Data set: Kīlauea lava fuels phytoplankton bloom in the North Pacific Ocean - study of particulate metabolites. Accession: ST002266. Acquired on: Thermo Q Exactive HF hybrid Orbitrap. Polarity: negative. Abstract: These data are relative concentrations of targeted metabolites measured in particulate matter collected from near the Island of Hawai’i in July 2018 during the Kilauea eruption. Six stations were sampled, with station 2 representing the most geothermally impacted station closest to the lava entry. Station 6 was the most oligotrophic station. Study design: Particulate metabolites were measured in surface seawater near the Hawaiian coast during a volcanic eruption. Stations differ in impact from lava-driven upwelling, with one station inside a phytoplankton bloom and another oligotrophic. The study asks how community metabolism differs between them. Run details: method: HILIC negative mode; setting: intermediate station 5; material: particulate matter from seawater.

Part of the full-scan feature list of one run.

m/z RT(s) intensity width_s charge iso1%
288.909 599 5.4e5 46 - -
133.886 603 2.8e6 16 - -
155.001 603 5.0e5 13 - -
78.918 605 6.9e5 38 - -
232.925 606 1.5e6 49 - -
96.969 607 2.0e6 79 - -
286.912 607 1.1e6 49 - -
181.071 609 6.3e5 19 - -
172.957 609 3.7e5 65 - -
98.966 610 8.1e5 83 - -
150.055 610 6.9e5 10 1 8
94.924 610 4.6e5 28 - -
244.083 610 1.2e7 10 1 11
338.006 610 1.4e6 10 1 20
217.048 612 2.9e6 20 1 8
246.057 615 1.0e6 70 - -
196.065 615 5.2e5 68 - -
94.924 618 4.6e5 10 - -
136.880 618 4.4e5 38 - -
248.054 619 4.4e5 27 - -
92.927 621 6.8e5 33 - -
70.945 621 3.9e5 20 - -
62.996 623 6.8e5 15 - -
110.925 626 3.1e6 73 - -
112.922 627 2.5e6 70 - -
126.903 627 4.6e5 73 - -
111.926 629 4.6e5 72 - -
106.040 630 7.3e5 4 - -
114.919 631 5.7e5 73 - -
92.927 634 7.6e5 39 - -
94.924 635 5.2e5 12 - -
327.120 643 7.4e5 9 1 17
135.883 643 5.6e5 53 - -
106.040 645 4.9e5 7 - -
167.020 646 5.1e5 9 - -
94.924 647 4.9e5 25 - -
154.017 648 3.9e5 9 - -
72.942 655 1.7e6 16 - -
208.934 655 1.4e6 9 - -
232.925 655 1.2e6 8 - -
87.971 655 1.1e6 10 - -
286.912 655 1.1e6 7 - -
195.976 655 7.4e5 13 - -
210.931 655 6.0e5 8 - -
193.979 655 5.5e5 13 - -
288.909 655 4.9e5 6 - -
146.866 656 5.9e6 28 - -
70.945 656 2.1e6 16 - -
148.863 656 1.9e6 28 - -
142.972 656 1.1e6 11 - -
140.975 656 1.0e6 13 - -
89.969 656 6.8e5 13 - -
197.973 656 3.8e5 14 - -
74.939 656 3.5e5 15 - -
130.888 657 2.4e8 18 1 11
128.891 657 2.2e8 18 1 13
134.882 657 1.8e7 15 1 5
144.869 657 6.0e6 24 - -
164.839 658 9.1e5 4 - -
166.833 658 5.0e5 4 - -
243.099 659 5.3e5 13 1 15
224.812 661 8.8e6 9 1 22
222.815 661 4.4e6 9 1 27
228.806 661 3.2e6 9 1 21
320.732 661 1.5e6 3 - -
318.735 661 1.3e6 3 - -
322.729 661 1.1e6 3 1 31
126.903 661 1.0e6 5 - -
188.879 661 8.9e5 4 1 24
206.846 661 8.0e5 4 - -
208.843 661 6.4e5 4 - -
321.733 661 6.4e5 3 - -
186.882 661 5.8e5 4 - -
204.848 661 4.9e5 4 - -
316.738 661 4.6e5 5 - -
110.925 662 4.9e6 5 1 14
134.894 662 8.4e5 6 - -
114.919 662 8.4e5 5 1 7
168.916 662 7.8e5 5 - -
170.913 662 6.3e5 5 1 22
138.920 662 4.4e5 12 - -
197.808 663 6.9e6 4 - -
96.969 663 3.6e6 22 - -
132.867 663 2.1e6 5 - -
134.864 663 1.5e6 6 - -
98.966 663 1.5e6 27 - -
136.862 663 7.1e5 5 - -
108.936 663 5.1e5 27 - -
169.833 663 3.9e5 5 - -
80.916 664 3.4e6 71 - -
78.918 664 2.9e6 51 - -
120.954 664 4.3e5 45 - -
115.003 664 3.5e5 9 - -
92.959 665 2.5e6 55 1 14
124.006 665 2.0e6 7 - -
133.984 667 4.2e5 10 1 10
128.032 668 1.1e6 9 - -
61.987 668 9.5e5 38 - -
152.947 668 4.7e5 33 - -
94.956 669 1.0e6 37 1 12
150.950 669 8.0e5 51 - -
134.981 676 5.4e5 30 - -
60.983 683 4.3e5 30 - -
123.901 684 6.8e5 22 - -
145.061 685 8.0e5 10 - -
267.072 691 1.1e7 10 1 9
61.987 691 1.1e6 187 - -
249.977 692 5.7e5 207 - -
106.040 693 1.4e6 8 - -
107.035 693 5.2e5 16 - -
83.024 693 3.8e5 9 - -
166.054 694 5.5e5 200 - -
123.901 695 8.1e5 13 - -
287.125 696 4.8e5 10 1 20
134.960 696 3.9e5 81 - -
353.150 697 3.7e6 10 - -
219.051 697 1.8e6 9 1 9
389.126 697 1.3e6 10 - -
76.969 697 1.2e6 79 - -
331.115 697 7.5e5 10 1 18
341.109 697 4.0e5 10 - -
375.119 697 3.9e5 8 - -
352.146 698 5.1e5 9 - -
391.123 698 4.2e5 9 - -
94.979 702 6.4e6 88 - -
106.040 702 9.9e5 5 - -
60.983 702 4.5e5 10 - -
346.872 708 1.0e6 199 - -
165.019 708 6.6e5 14 1 12
348.870 709 6.6e5 198 - -
248.973 710 3.2e7 206 - -
132.867 710 1.9e6 13 - -
130.888 710 5.9e5 7 - -
267.073 710 3.5e5 4 - -
78.918 714 1.7e6 55 - -
106.040 715 1.2e6 5 - -
107.035 715 5.4e5 5 - -
115.003 720 1.1e6 10 1 6
71.013 720 5.1e5 10 - -
61.001 720 5.0e5 38 - -
165.019 722 1.1e6 10 1 10
60.983 723 5.1e5 7 - -
121.028 723 4.6e5 10 - -
106.040 725 4.5e5 6 - -
351.041 727 1.9e6 12 - -
92.959 730 1.2e6 6 - -
60.983 730 5.0e5 9 - -
92.959 737 1.1e6 7 - -
123.901 737 8.3e5 48 - -
146.045 738 3.8e6 8 1 6
102.055 738 5.3e5 8 - -
128.034 738 5.0e5 7 - -
60.983 738 4.9e5 11 - -
194.996 738 4.0e5 9 - -
317.055 739 1.2e6 8 1 10
186.025 739 8.6e5 7 - -
106.040 742 1.5e6 5 1 8
107.035 742 6.7e5 9 - -
109.040 742 3.9e5 12 - -
83.024 746 3.5e5 4 - -
106.040 747 9.4e5 7 - -
353.150 749 3.3e6 10 - -
92.959 749 1.1e6 17 - -
341.109 749 5.7e5 8 - -
375.119 749 4.3e5 9 - -
389.127 750 7.4e5 8 - -
352.146 750 4.9e5 9 - -
123.901 751 8.2e5 41 - -
60.983 751 5.1e5 13 - -
132.029 756 4.2e5 7 - -
62.996 762 3.6e6 101 - -
76.990 762 1.3e6 105 - -
134.981 764 8.3e5 101 - -
61.001 764 6.7e5 35 - -
60.983 766 5.5e5 17 - -
106.040 768 8.9e5 4 - -
78.918 770 1.3e6 4 - -
106.040 774 8.1e5 5 - -
76.990 774 1.1e6 8 - -
78.918 778 1.2e6 9 - -
150.950 781 3.7e5 39 - -
121.043 782 6.3e6 8 1 5
77.053 782 7.4e5 7 - -
117.018 783 1.3e6 8 1 5
61.000 785 6.1e5 17 - -
96.969 786 9.7e5 81 - -
78.918 788 1.2e6 20 - -
171.015 790 4.9e5 8 - -
60.983 797 5.5e5 10 - -
61.115 799 4.2e5 53 - -
60.869 799 3.7e5 4 - -
109.040 801 3.6e5 8 - -
62.996 802 4.0e6 44 - -
134.981 802 8.5e5 10 - -
133.984 807 7.2e5 160 - -
60.983 807 5.7e5 14 - -
76.990 808 1.4e6 88 - -
106.040 810 1.0e6 4 - -
107.035 810 5.1e5 4 - -
62.996 812 3.7e6 5 - -
107.035 815 3.8e5 6 - -
165.019 817 4.7e5 9 - -
83.024 817 4.1e5 5 - -
60.983 819 4.8e5 7 - -
60.869 823 3.7e5 21 - -
132.983 825 2.7e6 200 - -
62.996 826 3.9e6 21 - -
133.013 826 6.8e5 8 - -
190.974 827 6.9e5 179 - -
60.983 828 5.6e5 7 - -
103.003 828 3.8e5 7 - -
102.988 829 9.5e5 173 - -
114.935 837 3.7e5 15 - -
60.983 839 6.4e5 5 - -
74.993 842 8.5e6 202 - -
60.983 843 5.9e5 9 - -
148.961 844 8.7e5 165 1 17
61.115 844 3.6e5 29 - -
106.040 845 8.3e5 6 - -
107.035 845 4.3e5 6 - -
123.901 849 9.8e5 80 - -
75.993 850 1.2e6 199 - -
102.988 850 8.1e5 27 - -
157.015 853 3.6e5 182 - -
90.970 856 2.8e6 201 - -
134.981 856 8.2e5 60 - -
60.983 856 7.3e5 8 - -
133.984 858 6.8e5 13 - -
125.899 858 3.9e5 196 - -
135.944 859 4.7e5 96 - -
106.040 862 4.1e5 7 - -
61.115 863 3.7e5 6 - -
60.869 863 3.6e5 10 - -
171.991 864 2.9e6 5 - -
60.983 864 6.2e5 22 - -
62.996 865 4.3e6 61 - -
256.877 865 8.8e5 5 - -
60.008 866 1.8e6 124 - -
114.935 866 4.1e5 26 - -
140.976 868 2.4e6 5 - -
95.983 868 1.3e6 6 - -
97.009 868 8.4e5 16 - -
625.794 868 6.5e5 11 - -
227.694 868 6.1e5 8 - -
428.809 868 4.3e5 19 - -
292.895 869 1.6e6 12 - -
510.800 869 7.9e5 21 - -
198.927 869 6.2e5 13 - -
536.763 869 6.2e5 19 - -
318.867 869 4.5e5 16 - -
96.959 870 2.2e9 27 1 0
79.956 870 1.8e7 22 - -
97.958 870 1.6e7 9 - -
330.842 870 1.1e7 27 - -
532.769 870 4.5e6 24 1 32
100.959 870 1.1e6 13 - -
550.744 870 7.3e5 14 - -
178.912 870 4.8e5 22 - -
194.927 870 3.0e8 26 1 0
314.865 870 7.9e7 27 1 15
195.926 870 5.0e6 24 - -
412.832 870 2.0e6 23 - -
548.747 870 1.3e6 24 - -
100.954 870 5.0e5 20 - -
332.838 871 1.7e6 25 - -
107.944 871 9.2e5 8 - -
414.829 871 7.6e5 14 - -
560.877 871 4.2e5 23 - -
96.941 872 2.8e6 13 - -
96.714 872 1.4e6 12 - -
81.952 872 1.3e6 21 - -
61.996 872 6.8e5 611 - -
318.857 873 1.8e6 19 - -
334.835 873 5.7e5 11 - -
96.923 873 4.7e5 5 - -
176.916 874 4.9e6 26 - -
95.951 874 7.9e5 23 - -
198.919 874 7.8e5 12 - -
435.802 874 5.7e5 40 - -
174.937 875 2.1e6 40 - -
227.691 875 5.8e5 8 - -
96.994 875 4.9e5 20 - -
213.073 876 3.8e5 26 - -
96.977 877 2.6e6 25 - -
111.946 877 5.6e5 14 - -
413.833 877 3.9e5 17 - -
80.964 878 6.9e5 28 - -
135.944 878 3.5e5 24 - -
96.870 879 6.7e5 26 - -
97.047 879 6.4e5 22 - -
97.205 880 1.8e6 14 - -
156.903 880 3.5e5 13 - -
216.909 881 1.4e6 34 - -
236.884 882 7.0e5 42 - -
96.922 882 4.4e5 8 - -
218.894 883 2.0e6 42 - -
217.897 884 1.5e6 42 - -
255.233 885 4.2e5 278 - -
216.897 887 1.0e7 43 - -
434.801 888 1.4e6 40 - -
125.899 888 4.4e5 9 - -
97.029 888 5.3e5 18 - -
254.894 890 4.0e5 44 - -
262.903 891 1.2e6 32 - -
114.935 891 4.6e5 39 - -
164.934 892 1.2e6 34 - -
252.874 892 6.2e5 39 - -
436.799 892 6.0e5 16 - -
60.983 895 7.2e5 17 - -
227.694 895 3.8e5 13 - -
137.940 897 1.6e6 52 1 12
325.849 897 3.9e5 23 - -
97.030 897 3.5e5 8 - -
74.993 897 2.9e6 14 - -
232.874 897 1.7e6 43 - -
336.834 897 9.6e5 26 - -
154.905 897 7.5e5 38 - -
352.812 897 3.6e5 23 - -
339.905 898 5.4e5 87 - -
249.977 898 4.5e5 173 - -
338.831 899 4.0e5 24 - -
156.903 900 3.5e5 25 - -
60.992 901 4.2e8 622 - -
136.939 901 1.3e7 52 - -
152.917 901 2.3e6 40 - -
96.714 901 4.2e5 5 - -
272.855 901 3.7e5 29 - -
76.969 902 4.6e5 222 - -
337.907 904 1.1e6 173 - -
60.983 904 6.4e5 11 - -
61.995 905 6.2e6 623 - -
62.996 905 4.3e6 10 - -
138.937 905 1.4e6 49 - -
256.877 905 8.3e5 27 - -
106.040 907 1.6e6 9 - -
83.024 907 5.9e5 5 - -
61.001 909 6.6e5 13 - -
283.265 909 3.6e5 57 - -
132.983 912 1.4e6 8 - -
61.115 917 4.0e5 55 - -
60.869 917 3.9e5 15 - -
348.870 917 3.7e5 57 - -
166.054 918 3.6e5 144 - -
96.969 920 4.4e5 84 - -
346.872 922 4.5e5 52 - -
60.983 923 6.1e5 37 - -
92.959 926 3.9e5 113 - -
114.935 934 3.6e5 20 - -
194.931 935 5.8e5 50 - -
76.990 942 1.3e6 45 - -
94.979 944 2.2e6 45 - -
106.040 944 5.3e5 6 - -
240.871 948 3.5e5 21 - -
60.983 955 5.8e5 22 - -
98.955 958 1.1e6 6 - -
106.040 960 1.1e6 5 - -
83.024 960 3.7e5 13 - -
98.955 961 8.9e5 25 - -
102.988 963 8.9e5 110 - -
62.996 963 4.1e6 83 - -
60.983 964 5.7e5 9 - -
60.983 977 5.7e5 15 - -
61.115 983 3.8e5 29 - -
106.040 984 1.1e6 4 - -
83.024 984 4.3e5 4 - -
107.035 984 3.9e5 9 - -
60.983 985 7.1e5 22 - -
134.981 986 7.1e5 82 - -
106.040 990 1.1e6 4 - -
194.905 993 6.4e5 62 - -
117.928 993 5.5e5 55 - -
116.927 996 4.2e6 61 - -
106.040 999 1.1e6 4 - -
83.024 999 4.7e5 4 - -
107.035 999 4.7e5 7 - -
106.040 1005 5.0e5 4 - -
75.993 1009 1.1e6 144 - -
60.983 1010 6.0e5 18 - -
114.935 1012 3.9e5 91 - -
106.040 1024 5.8e5 6 - -
60.983 1029 6.1e5 23 - -
61.115 1030 4.0e5 23 - -
60.869 1030 3.7e5 5 - -
346.872 1030 3.5e5 28 - -
114.935 1031 3.5e5 6 - -
116.927 1036 1.1e6 5 - -
106.040 1042 1.3e6 4 - -
83.024 1042 4.6e5 5 - -
109.040 1042 4.1e5 4 - -
107.035 1042 3.8e5 5 - -
116.927 1045 7.6e6 14 - -
117.928 1045 9.5e5 12 - -
114.933 1045 3.8e5 13 - -
194.905 1046 8.9e5 14 - -
99.925 1048 4.4e5 15 - -
106.040 1052 4.1e5 5 - -
94.979 1058 1.7e6 11 - -
60.983 1064 5.6e5 24 - -
106.040 1064 9.3e5 7 - -
83.024 1064 4.7e5 5 - -
